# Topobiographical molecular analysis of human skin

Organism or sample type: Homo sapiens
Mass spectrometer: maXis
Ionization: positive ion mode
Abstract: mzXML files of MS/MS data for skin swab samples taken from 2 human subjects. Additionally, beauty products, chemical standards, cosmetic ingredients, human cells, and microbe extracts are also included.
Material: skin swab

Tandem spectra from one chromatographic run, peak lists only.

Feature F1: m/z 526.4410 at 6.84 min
<pre>
[104.9423 4]
[105.0339 4]
[115.0547 5]
[133.0870 19]
[134.0922 5]
[143.1055 7]
[170.1152 5]
[177.1104 11]
[178.1160 5]
[183.2118 7]
[221.1356 10]
[222.1414 6]
[239.1457 6]
[265.1775 6]
[271.2622 7]
[283.1750 10]
[285.2135 5]
[315.2863 13]
[327.2026 58]
[328.2076 21]
[339.2313 5]
[387.6664 5]
[437.3387 5]
[509.4039 100]
[510.4078 40]
[511.4119 7]
[523.2235 5]
[524.3091 5]
</pre>

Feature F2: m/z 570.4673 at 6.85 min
<pre>
[101.0424 8]
[113.1350 8]
[133.0847 25]
[134.0863 7]
[177.1135 23]
[183.2091 21]
[223.1472 7]
[243.1541 7]
[257.1188 10]
[265.1629 10]
[270.1542 7]
[271.2618 11]
[283.1763 7]
[295.2217 7]
[311.1901 12]
[315.2883 16]
[338.7630 8]
[353.2151 9]
[371.2295 92]
[372.2213 11]
[390.8989 8]
[423.2556 8]
[537.9864 7]
[553.4304 100]
[554.4304 36]
[555.4334 14]
[567.3404 9]
[568.4009 13]
</pre>

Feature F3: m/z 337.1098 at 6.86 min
<pre>
[110.9799 100]
[153.1607 95]
[165.9891 95]
[199.0263 95]
[211.1483 100]
[233.1526 95]
[235.0507 91]
[286.1849 95]
[289.0948 95]
[297.1722 91]
[325.1295 91]
[335.2172 62]
</pre>

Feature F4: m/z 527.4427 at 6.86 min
<pre>
[133.0866 22]
[177.1139 14]
[183.2122 5]
[221.1412 12]
[237.1652 4]
[271.2631 6]
[283.1803 5]
[309.1864 6]
[315.2877 17]
[327.2007 63]
[328.2040 10]
[329.2201 7]
[421.3425 4]
[509.4052 100]
[510.4090 37]
[511.4114 12]
[527.4349 30]
</pre>

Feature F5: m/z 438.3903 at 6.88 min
<pre>
[89.0561 4]
[133.0873 23]
[134.0893 6]
[151.0998 10]
[177.1120 13]
[183.2130 6]
[239.0452 4]
[239.1489 100]
[240.1512 22]
[421.3537 76]
[422.3563 26]
</pre>

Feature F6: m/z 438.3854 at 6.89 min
<pre>
[105.0741 5]
[111.0783 8]
[115.0589 4]
[115.1101 6]
[133.0862 32]
[134.0866 10]
[135.1195 5]
[141.1631 4]
[170.9954 4]
[177.1123 21]
[183.2047 6]
[184.2170 4]
[195.1211 7]
[201.1720 6]
[222.1324 4]
[223.9228 4]
[239.1487 100]
[240.1561 15]
[241.1492 7]
[245.1141 4]
[271.2654 12]
[316.2854 4]
[377.3508 5]
[398.1924 4]
[402.6960 4]
[421.3514 80]
[422.3548 26]
[423.3603 7]
</pre>

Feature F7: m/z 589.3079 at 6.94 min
<pre>
[142.9366 5]
[146.1060 2]
[163.0922 2]
[166.0891 2]
[177.1226 2]
[209.1511 2]
[239.0894 3]
[249.2120 2]
[282.1229 4]
[285.1722 4]
[309.2782 3]
[333.2474 3]
[362.2957 3]
[371.2914 3]
[371.8104 2]
[380.2911 3]
[469.3524 4]
[470.3510 2]
[485.3432 5]
[486.3484 2]
[509.3427 5]
[510.4284 2]
[528.3505 3]
[535.4073 2]
[546.3546 4]
[551.3650 4]
[569.3763 2]
[589.2998 100]
</pre>

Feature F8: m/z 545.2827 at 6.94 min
<pre>
[121.1056 47]
[124.0462 36]
[133.1060 34]
[135.1128 34]
[142.9374 100]
[143.0914 34]
[151.0374 40]
[175.1174 34]
[177.1103 67]
[211.0300 38]
[231.0748 41]
[257.1042 36]
[258.1956 36]
[303.1863 40]
[308.1395 36]
[310.2440 38]
[317.1714 40]
[318.1849 50]
[329.2084 48]
[333.2285 76]
[383.1549 41]
[387.2619 40]
[449.2015 38]
[465.3767 64]
[475.2928 45]
[540.4288 36]
[542.4069 38]
[543.3386 48]
</pre>

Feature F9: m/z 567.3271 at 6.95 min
<pre>
[211.2010 5]
[371.2249 5]
[487.3608 100]
[488.3654 34]
[489.3705 5]
[553.4299 16]
[565.3813 5]
</pre>

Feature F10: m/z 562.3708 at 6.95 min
<pre>
[123.0386 5]
[131.0078 7]
[149.1303 6]
[157.1053 6]
[186.1517 5]
[221.1501 9]
[231.1746 6]
[275.1178 5]
[281.2509 5]
[283.1775 9]
[302.0899 5]
[307.2223 6]
[333.1803 5]
[335.2025 5]
[345.1823 5]
[398.2762 5]
[465.3786 61]
[466.3851 14]
[478.1901 5]
[482.4068 100]
[483.4072 18]
[484.4031 8]
[487.3614 16]
[497.4015 5]
[516.4120 7]
[539.4282 6]
[559.3290 5]
[559.3851 16]
</pre>

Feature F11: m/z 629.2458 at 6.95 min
<pre>
[98.0985 47]
[118.0165 44]
[141.1125 47]
[163.0744 49]
[221.1146 56]
[223.0730 60]
[238.1579 54]
[261.1110 54]
[278.1467 51]
[283.0422 65]
[302.2109 47]
[309.1524 60]
[309.2841 65]
[311.2463 49]
[323.2324 47]
[337.2353 54]
[417.1549 47]
[431.3862 47]
[469.2243 54]
[474.7790 65]
[487.3602 100]
[513.3853 67]
[570.3659 51]
[589.2930 58]
[622.3768 47]
[626.3361 51]
[626.3809 49]
[626.4456 51]
</pre>

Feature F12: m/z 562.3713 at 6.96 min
<pre>
[125.0936 7]
[133.0853 10]
[227.1250 7]
[269.2368 7]
[271.2612 9]
[283.1823 12]
[284.1883 7]
[288.2133 8]
[289.1963 10]
[305.2180 11]
[320.7637 7]
[329.2125 11]
[407.9319 7]
[465.3786 100]
[466.3819 22]
[467.3878 7]
[482.4032 95]
[482.4776 7]
[483.4067 36]
[484.4146 12]
[485.4056 8]
[487.3597 17]
[492.2961 10]
[495.3504 7]
[515.4132 11]
[525.3657 8]
[559.3742 11]
[560.3750 8]
</pre>

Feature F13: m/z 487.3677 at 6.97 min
<pre>
[93.0704 5]
[95.0856 4]
[105.0687 4]
[119.0859 4]
[125.0958 4]
[131.0865 4]
[142.0966 4]
[159.0751 4]
[164.1221 4]
[209.1396 4]
[211.1137 4]
[223.1710 4]
[229.1825 4]
[232.1822 4]
[233.1557 4]
[236.0455 4]
[245.1486 4]
[247.2043 4]
[296.2133 4]
[329.1967 4]
[361.2407 5]
[362.1935 4]
[439.0788 4]
[469.3189 5]
[470.3412 9]
[485.2531 4]
[485.3598 6]
[487.3604 100]
</pre>

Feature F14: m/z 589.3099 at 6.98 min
<pre>
[117.0917 40]
[133.0867 39]
[134.1093 37]
[142.9395 74]
[151.0351 39]
[165.1271 40]
[195.0600 54]
[244.1224 39]
[244.8498 47]
[265.1065 40]
[272.0890 42]
[282.1240 89]
[300.1854 39]
[309.1873 51]
[324.2196 51]
[327.1987 61]
[422.3195 39]
[469.3533 100]
[485.3476 44]
[486.3574 44]
[509.4015 49]
[510.4454 56]
[528.3505 40]
[541.3210 39]
[546.3468 47]
[549.3670 42]
[551.2232 39]
[569.3695 39]
</pre>

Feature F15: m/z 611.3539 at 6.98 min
<pre>
[531.3859 100]
[532.3898 27]
[533.3861 11]
</pre>

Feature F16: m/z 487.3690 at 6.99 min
<pre>
[107.0876 77]
[143.1104 77]
[151.1082 71]
[175.0963 71]
[177.0908 71]
[181.1512 65]
[183.0991 90]
[189.1146 65]
[197.1293 68]
[203.0886 65]
[209.1683 77]
[213.1551 71]
[217.1210 61]
[249.1878 84]
[285.1701 61]
[322.1609 68]
[353.2218 61]
[356.3074 84]
[382.1708 74]
[425.2828 61]
[467.3855 71]
[469.3468 61]
[470.3256 65]
[470.3748 61]
[471.3630 52]
[484.3397 74]
[485.2852 100]
[485.8241 74]
</pre>

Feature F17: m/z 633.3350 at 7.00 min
<pre>
[141.1124 3]
[177.1139 11]
[193.0429 3]
[195.0551 4]
[199.1301 3]
[223.1056 3]
[249.2214 3]
[265.0998 3]
[286.2151 3]
[298.2561 3]
[311.2988 3]
[328.2631 3]
[340.2136 4]
[349.2350 4]
[509.3214 3]
[513.3795 13]
[514.3776 6]
[523.6086 3]
[525.3434 3]
[553.4339 7]
[614.9244 3]
[623.4384 5]
[623.9517 3]
[628.9159 3]
[630.2380 15]
[631.2476 4]
[631.4353 11]
[633.3256 100]
</pre>

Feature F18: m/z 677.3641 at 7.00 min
<pre>
[125.9355 18]
[157.1252 23]
[189.1365 17]
[195.0616 17]
[221.0790 19]
[239.0873 22]
[265.1108 17]
[278.2594 16]
[283.1124 16]
[283.1391 19]
[287.1489 17]
[295.6933 16]
[339.1729 22]
[346.7131 16]
[365.1359 56]
[365.1811 16]
[366.1311 26]
[381.2308 19]
[430.7780 19]
[514.3781 16]
[523.3312 16]
[557.4020 100]
[558.4011 42]
[614.4216 18]
[626.9131 19]
[627.9590 18]
[669.9860 22]
[675.4644 56]
</pre>

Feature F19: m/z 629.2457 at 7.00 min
<pre>
[106.0389 36]
[133.0833 34]
[135.0480 36]
[141.1116 37]
[142.9376 42]
[149.1351 34]
[159.0826 34]
[161.1127 42]
[161.1354 39]
[163.0769 34]
[190.0453 37]
[221.1394 39]
[226.0014 34]
[261.1154 34]
[285.2770 37]
[290.3571 36]
[305.7464 39]
[317.1724 39]
[338.1046 37]
[352.7437 36]
[353.2822 39]
[362.2426 42]
[371.7834 42]
[372.2896 47]
[389.2145 36]
[513.3781 100]
[547.3712 64]
[627.3194 54]
</pre>

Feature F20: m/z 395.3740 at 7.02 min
<pre>
[105.0699 23]
[109.0998 15]
[115.0547 18]
[117.0704 13]
[133.0876 50]
[145.1003 52]
[147.1173 16]
[157.1009 12]
[159.1175 54]
[167.1797 13]
[173.1353 12]
[175.1477 14]
[177.1178 15]
[183.2112 13]
[185.1303 12]
[187.1471 15]
[195.1239 86]
[196.1258 21]
[203.1775 14]
[213.1621 20]
[215.1791 15]
[241.1940 26]
[255.2070 24]
[275.2749 22]
[276.2729 12]
[327.2992 16]
[377.3262 100]
[378.3315 31]
</pre>

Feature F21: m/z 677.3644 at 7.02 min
<pre>
[191.1046 10]
[237.0789 9]
[239.0855 15]
[243.1240 17]
[265.1013 11]
[265.1710 11]
[265.2131 9]
[283.1154 11]
[284.1200 9]
[284.1736 9]
[309.2325 10]
[309.2789 10]
[323.1964 10]
[337.1030 21]
[365.1354 15]
[366.1324 15]
[381.2966 15]
[397.3004 9]
[415.2574 14]
[513.3698 14]
[514.3743 9]
[557.2736 10]
[557.4041 100]
[558.4119 42]
[573.4156 10]
[577.4181 26]
[597.4570 15]
[627.4156 10]
</pre>

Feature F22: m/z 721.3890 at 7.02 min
<pre>
[178.0922 18]
[183.1770 18]
[237.0697 17]
[278.1597 25]
[283.1074 21]
[284.2641 19]
[301.1539 17]
[306.9851 17]
[307.2603 16]
[309.2833 25]
[310.2828 16]
[319.2270 17]
[327.1314 22]
[365.1329 22]
[465.3259 19]
[470.3055 17]
[513.3694 28]
[544.8512 21]
[557.4016 27]
[601.4275 100]
[602.4304 60]
[617.4260 19]
[619.4390 24]
[620.4418 33]
[621.4517 20]
[622.4704 19]
[641.4825 23]
[718.3740 18]
</pre>

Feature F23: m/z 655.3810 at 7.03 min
<pre>
[98.9786 8]
[167.1206 8]
[172.9953 11]
[173.1548 8]
[175.1383 9]
[201.1072 8]
[207.1230 9]
[221.1144 10]
[221.1765 9]
[248.9514 8]
[252.1834 9]
[274.1752 9]
[309.2734 8]
[365.1406 22]
[366.1364 18]
[367.2316 10]
[368.2037 9]
[369.2283 9]
[385.9460 8]
[395.1160 8]
[483.3737 8]
[535.8256 9]
[573.6415 8]
[575.4163 100]
[576.4128 30]
[577.4293 15]
[579.3555 8]
[591.3373 8]
</pre>

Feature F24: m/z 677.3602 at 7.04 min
<pre>
[109.1029 6]
[125.0001 7]
[177.1123 6]
[195.0606 6]
[227.1265 10]
[239.1590 7]
[263.1289 6]
[286.9925 6]
[290.2180 6]
[298.1667 8]
[337.1062 12]
[338.1030 15]
[347.7206 6]
[359.1952 6]
[365.1380 28]
[366.1386 13]
[393.2608 6]
[415.2464 9]
[513.3729 7]
[574.2941 7]
[577.4188 9]
[597.4638 8]
[619.0773 8]
[626.9160 10]
[631.3735 7]
[675.4070 7]
[675.4688 14]
[677.3531 100]
</pre>

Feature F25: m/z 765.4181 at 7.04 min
<pre>
[128.0864 13]
[133.0844 12]
[142.9292 10]
[177.0907 10]
[188.0988 11]
[193.0527 12]
[195.0662 10]
[250.1480 11]
[266.1562 11]
[271.1517 13]
[287.1374 10]
[287.2283 12]
[309.8621 12]
[312.3659 10]
[410.1632 10]
[423.2186 12]
[505.3456 11]
[508.4117 13]
[645.4534 100]
[646.4624 61]
[647.4650 17]
[661.4448 11]
[661.5010 12]
[664.4709 38]
[665.4640 12]
[681.3082 10]
[685.4995 10]
[711.5483 10]
</pre>

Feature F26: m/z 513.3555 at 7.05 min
<pre>
[102.0681 10]
[105.0328 8]
[123.8934 10]
[166.9484 7]
[175.1344 7]
[177.0913 48]
[227.0606 7]
[231.1441 8]
[247.0853 12]
[397.2704 22]
[408.7753 8]
[416.0589 7]
[440.2874 9]
[450.1581 7]
[455.3130 17]
[464.3058 7]
[478.3157 9]
[479.3773 9]
[482.3200 8]
[511.3453 16]
[513.3529 100]
</pre>

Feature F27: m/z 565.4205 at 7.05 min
<pre>
[109.0996 33]
[115.0734 25]
[123.1136 21]
[125.1358 22]
[131.0692 25]
[133.0826 23]
[147.0496 25]
[197.2270 35]
[339.4184 25]
[445.0648 21]
[514.3729 32]
[514.8787 21]
[514.9196 24]
[515.3774 22]
[515.8803 20]
[516.8625 42]
[517.8788 20]
[519.8442 32]
[522.1450 26]
[528.3600 25]
[532.3754 21]
[556.9012 100]
[557.4028 56]
[559.3833 46]
[560.3019 23]
[562.3384 38]
[562.8932 20]
[563.3554 41]
</pre>

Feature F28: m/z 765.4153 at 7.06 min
<pre>
[99.0459 8]
[135.1220 7]
[258.0104 8]
[305.1662 7]
[329.1751 8]
[377.2586 7]
[395.0768 9]
[427.2123 6]
[443.1919 6]
[465.3215 5]
[505.3416 7]
[507.4037 5]
[545.3577 7]
[557.1111 7]
[645.4540 34]
[646.4624 11]
[664.4727 12]
[665.4641 9]
[666.4777 8]
[685.5090 11]
[732.4737 7]
[755.4712 8]
[762.4902 4]
[763.4276 5]
[763.4860 5]
[765.4074 100]
</pre>

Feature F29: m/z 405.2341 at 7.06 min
<pre>
[91.0542 6]
[107.0671 6]
[107.0897 6]
[132.9675 8]
[161.1379 6]
[169.0720 6]
[169.1444 7]
[221.1422 4]
[224.1552 6]
[240.0639 7]
[251.0546 6]
[275.2761 6]
[303.2902 6]
[325.2715 100]
[326.2746 19]
[327.2697 6]
[331.2851 6]
[364.2358 8]
[365.1382 6]
[389.2421 6]
[403.2417 4]
[403.2767 6]
</pre>

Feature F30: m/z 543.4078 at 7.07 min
<pre>
[102.0693 8]
[133.0863 12]
[177.1130 12]
[199.0909 7]
[201.1130 8]
[211.2033 8]
[232.1315 7]
[251.0861 7]
[341.2610 7]
[373.7219 7]
[415.2769 7]
[457.3665 7]
[478.1857 7]
[489.1031 8]
[490.1986 7]
[492.3706 11]
[495.8447 7]
[497.3228 14]
[519.0014 8]
[534.8848 28]
[535.3903 27]
[535.8912 14]
[536.3875 7]
[537.3633 14]
[537.8787 11]
[538.9877 7]
[540.3837 8]
[543.4002 100]
</pre>

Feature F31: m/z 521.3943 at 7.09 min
<pre>
[111.0712 12]
[124.0905 11]
[131.0711 11]
[133.0855 24]
[145.1057 12]
[171.1126 10]
[173.1275 12]
[177.0934 11]
[177.1133 29]
[265.1646 11]
[295.2184 11]
[309.1873 11]
[319.1492 10]
[342.7009 11]
[377.2039 14]
[414.7613 18]
[415.2610 11]
[439.1609 12]
[443.3110 11]
[457.1661 17]
[504.3633 15]
[512.8690 100]
[513.0331 12]
[513.3752 75]
[513.8674 42]
[514.3766 19]
[515.3474 61]
[516.3507 17]
</pre>

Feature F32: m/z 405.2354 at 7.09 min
<pre>
[105.0667 7]
[179.1073 10]
[205.9917 9]
[217.1328 7]
[293.2950 7]
[307.2606 8]
[325.2704 100]
[326.2719 20]
[326.3317 7]
[327.2614 6]
[373.2724 7]
[402.3097 7]
[403.2952 12]
</pre>

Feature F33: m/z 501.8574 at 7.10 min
<pre>
[106.0369 9]
[133.0841 14]
[177.0916 19]
[177.1130 22]
[211.1217 10]
[221.1412 10]
[285.2827 10]
[289.1625 12]
[321.2624 10]
[328.2632 12]
[333.1985 12]
[359.2495 23]
[384.2280 18]
[404.2220 10]
[421.1925 13]
[422.1996 11]
[439.2046 16]
[441.1952 16]
[459.1754 10]
[459.2981 13]
[490.8608 95]
[491.3604 78]
[491.8590 22]
[493.3311 44]
[493.8379 32]
[499.3741 84]
[499.8734 47]
[501.8515 100]
</pre>

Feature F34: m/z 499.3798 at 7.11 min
<pre>
[133.0862 10]
[155.0958 4]
[177.0903 17]
[183.1050 4]
[215.0810 5]
[233.0707 5]
[235.1301 5]
[237.2261 4]
[243.1511 4]
[295.7047 4]
[296.1928 4]
[311.3235 4]
[359.2520 4]
[384.2301 5]
[392.7501 12]
[407.2295 4]
[418.4431 4]
[439.1996 5]
[480.3861 6]
[490.8595 54]
[491.3649 40]
[491.8619 12]
[493.3343 20]
[493.7661 4]
[493.8279 8]
[496.2582 4]
[497.3572 44]
[499.3730 100]
</pre>

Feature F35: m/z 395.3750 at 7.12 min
<pre>
[91.0532 45]
[95.0864 32]
[105.0687 60]
[119.0832 29]
[121.1012 22]
[130.0757 30]
[131.0847 42]
[133.0999 47]
[145.1015 85]
[146.1077 24]
[147.1158 42]
[159.1163 100]
[171.1152 21]
[173.1321 53]
[187.1470 25]
[199.1521 39]
[201.1651 22]
[215.1794 26]
[227.1811 23]
[241.1940 23]
[247.2419 40]
[255.2119 28]
[275.2695 23]
[287.2743 22]
[289.2927 27]
[311.1949 28]
[327.2982 27]
[329.3123 22]
</pre>

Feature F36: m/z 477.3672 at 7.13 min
<pre>
[95.0506 9]
[102.0673 11]
[124.0838 10]
[133.0836 12]
[149.1350 10]
[163.1098 11]
[201.1636 18]
[216.1815 14]
[217.1590 16]
[221.1263 10]
[244.1316 11]
[315.2787 12]
[327.7624 11]
[330.2362 11]
[339.6526 10]
[360.2133 10]
[362.2245 12]
[370.7397 16]
[374.2869 11]
[395.0054 10]
[468.8445 100]
[469.3463 62]
[469.8510 35]
[470.8490 11]
[471.3246 49]
[474.2546 12]
[474.3109 10]
[475.3804 10]
</pre>

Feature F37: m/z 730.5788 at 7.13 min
<pre>
[125.1002 39]
[137.0981 35]
[163.0260 39]
[173.1542 100]
[174.1503 39]
[175.1304 37]
[176.1316 43]
[183.0291 39]
[185.1141 35]
[193.0803 41]
[209.0072 37]
[227.1325 39]
[231.1973 67]
[235.1817 46]
[270.2064 41]
[284.2776 37]
[289.2397 48]
[291.2147 37]
[311.1880 87]
[333.1529 43]
[344.2260 39]
[347.2791 39]
[365.1386 50]
[367.2736 41]
[404.1458 37]
[713.5372 83]
[715.5555 39]
[727.4084 56]
</pre>

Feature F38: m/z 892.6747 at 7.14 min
<pre>
[123.1157 56]
[127.1498 51]
[133.0868 42]
[142.0966 44]
[150.8931 65]
[177.1130 33]
[197.2213 51]
[227.2058 49]
[228.2125 47]
[283.2628 51]
[285.2740 86]
[292.1756 49]
[385.1185 44]
[386.1531 44]
[403.1472 49]
[421.1875 44]
[525.3705 47]
[531.2518 44]
[579.8535 60]
[612.0385 51]
[757.9098 49]
[874.4315 53]
[875.6314 72]
[876.6180 100]
[886.0789 42]
[890.5352 40]
[890.5891 35]
</pre>

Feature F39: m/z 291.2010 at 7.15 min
<pre>
[91.0484 4]
[102.0480 6]
[103.0521 7]
[105.0698 6]
[118.0435 22]
[133.0635 31]
[134.0692 7]
[161.0595 100]
[162.0639 17]
[179.0707 40]
[180.0761 5]
[258.1730 4]
</pre>

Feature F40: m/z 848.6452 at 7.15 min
<pre>
[105.0319 25]
[133.0851 70]
[145.1223 23]
[171.1440 28]
[177.1138 37]
[227.2014 41]
[245.1951 25]
[247.0821 25]
[277.0897 30]
[285.2758 22]
[340.9252 23]
[353.2216 23]
[441.2557 24]
[448.3377 24]
[462.3757 25]
[485.2955 16]
[525.8353 23]
[548.9939 23]
[561.4235 19]
[684.7739 25]
[694.9250 24]
[761.4330 23]
[806.2308 28]
[807.9958 19]
[831.5978 100]
[832.6035 66]
[845.5087 16]
[846.5319 39]
</pre>

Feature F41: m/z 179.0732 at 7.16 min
<pre>
[90.0457 4]
[92.0261 5]
[102.0453 6]
[103.0533 5]
[118.0386 7]
[119.0467 4]
[133.0642 13]
[134.9740 5]
[156.9706 5]
[161.0598 100]
[162.0613 16]
[163.1377 5]
[179.0717 7]
</pre>

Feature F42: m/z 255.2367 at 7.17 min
<pre>
[91.0560 6]
[95.0835 12]
[97.1006 8]
[107.0870 12]
[112.1201 6]
[121.1008 8]
[123.1168 21]
[125.0964 11]
[135.1157 26]
[137.1298 8]
[139.1124 16]
[149.1323 25]
[153.1290 12]
[154.1291 9]
[163.0774 10]
[163.1481 43]
[167.1400 12]
[171.1396 8]
[177.1605 11]
[178.1665 9]
[181.1581 9]
[195.1773 12]
[208.0770 8]
[219.2103 100]
[220.2119 18]
[235.0933 7]
[237.2203 43]
[238.2229 9]
</pre>

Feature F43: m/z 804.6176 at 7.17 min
<pre>
[89.0580 18]
[153.0696 17]
[175.1094 18]
[177.1092 31]
[178.9848 17]
[227.2074 17]
[228.1284 17]
[247.2010 17]
[275.1736 18]
[294.1875 17]
[311.1909 100]
[313.1852 17]
[329.1897 24]
[367.1935 17]
[424.2254 19]
[441.2892 17]
[462.2261 17]
[473.3415 17]
[496.2915 21]
[547.4019 35]
[548.3995 21]
[549.3062 20]
[740.2148 19]
[747.4590 19]
[787.5800 69]
[788.5626 21]
[789.5895 21]
[801.4374 17]
</pre>

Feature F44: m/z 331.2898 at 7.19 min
<pre>
[95.0851 14]
[105.0343 15]
[109.0987 11]
[111.1203 9]
[122.8334 8]
[124.1170 9]
[125.1335 8]
[137.1306 11]
[142.1819 9]
[149.0614 48]
[150.0639 15]
[166.1735 9]
[179.1391 8]
[191.0084 8]
[199.0290 8]
[204.1381 8]
[221.2264 15]
[222.2333 9]
[227.0606 7]
[239.2375 53]
[240.2378 13]
[257.2490 21]
[268.2523 8]
[285.1195 8]
[312.1902 13]
[313.2744 100]
[314.2063 7]
[314.2730 29]
</pre>

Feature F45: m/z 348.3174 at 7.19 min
<pre>
[103.0527 11]
[109.1029 10]
[126.1363 9]
[129.0512 8]
[139.1461 6]
[143.0865 11]
[148.1412 10]
[154.0057 9]
[203.1338 9]
[221.2179 9]
[222.2299 10]
[231.1452 9]
[239.2374 50]
[240.2330 14]
[257.2529 18]
[305.2424 12]
[307.2150 9]
[309.1444 9]
[313.2753 100]
[314.2753 19]
[315.2749 8]
[319.2341 10]
[326.1447 9]
[327.1585 6]
[331.2232 8]
</pre>

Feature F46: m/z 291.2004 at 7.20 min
<pre>
[103.0539 10]
[118.0437 9]
[133.0653 23]
[134.0680 6]
[161.0603 100]
[162.0621 15]
[179.0710 52]
[180.0731 12]
</pre>

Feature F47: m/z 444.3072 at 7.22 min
<pre>
[119.0880 5]
[133.0894 11]
[137.0539 5]
[143.0985 6]
[145.1008 6]
[151.0968 24]
[151.9991 5]
[152.1021 5]
[161.1328 5]
[198.1326 5]
[227.1806 6]
[239.2052 5]
[261.1462 5]
[275.2661 5]
[285.2776 5]
[299.2595 5]
[303.2970 5]
[311.2672 5]
[339.2206 5]
[347.3154 100]
[348.3182 31]
[349.3233 6]
[351.2777 5]
[364.3375 10]
[402.2138 6]
[413.3262 5]
[426.3494 5]
[427.3126 6]
</pre>

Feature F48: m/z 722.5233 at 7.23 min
<pre>
[105.0320 59]
[131.0669 62]
[149.0598 51]
[172.0553 51]
[177.1252 59]
[179.0727 54]
[293.1825 59]
[311.1624 59]
[311.3019 51]
[337.1094 57]
[339.2315 62]
[349.2684 62]
[354.2201 81]
[376.2242 73]
[404.3018 57]
[441.2894 51]
[459.2263 54]
[465.2173 49]
[466.2187 49]
[481.3951 59]
[482.2111 57]
[613.4610 51]
[642.4614 92]
[701.5139 41]
[703.4998 59]
[718.5630 100]
[719.4349 46]
[719.5682 54]
</pre>

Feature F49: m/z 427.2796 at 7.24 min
<pre>
[99.1167 4]
[127.1454 5]
[133.0870 18]
[139.1462 5]
[145.1057 4]
[151.0966 100]
[152.1011 7]
[177.9756 5]
[197.2250 10]
[225.1028 5]
[231.2078 5]
[240.0393 5]
[255.1951 5]
[265.2458 5]
[285.2798 8]
[327.0791 5]
[331.0933 5]
[347.3162 97]
[347.8173 6]
[348.3160 11]
[349.3250 6]
[362.9583 5]
[408.3292 5]
[413.3304 7]
[416.7530 5]
[424.3587 5]
[425.2811 5]
[425.3261 7]
</pre>

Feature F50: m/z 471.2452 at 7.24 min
<pre>
[95.0507 89]
[97.0987 51]
[105.0717 57]
[127.0760 65]
[143.0724 51]
[147.1171 100]
[159.1228 51]
[183.0964 51]
[184.0123 54]
[195.1252 51]
[219.1765 51]
[227.1237 59]
[235.2033 51]
[253.2108 76]
[257.2222 54]
[259.2414 54]
[285.2608 54]
[286.9220 62]
[289.2200 51]
[294.2900 51]
[326.6801 54]
[329.2653 54]
[329.7092 57]
[393.3833 57]
[409.1938 54]
[413.2617 68]
[439.3288 65]
[454.3697 62]
</pre>

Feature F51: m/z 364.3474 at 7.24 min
<pre>
[151.0955 100]
[152.0996 51]
[153.1017 44]
[164.0818 42]
[209.1166 51]
[237.9278 47]
[243.0964 64]
[282.2534 42]
[347.3210 76]
[348.2549 47]
</pre>
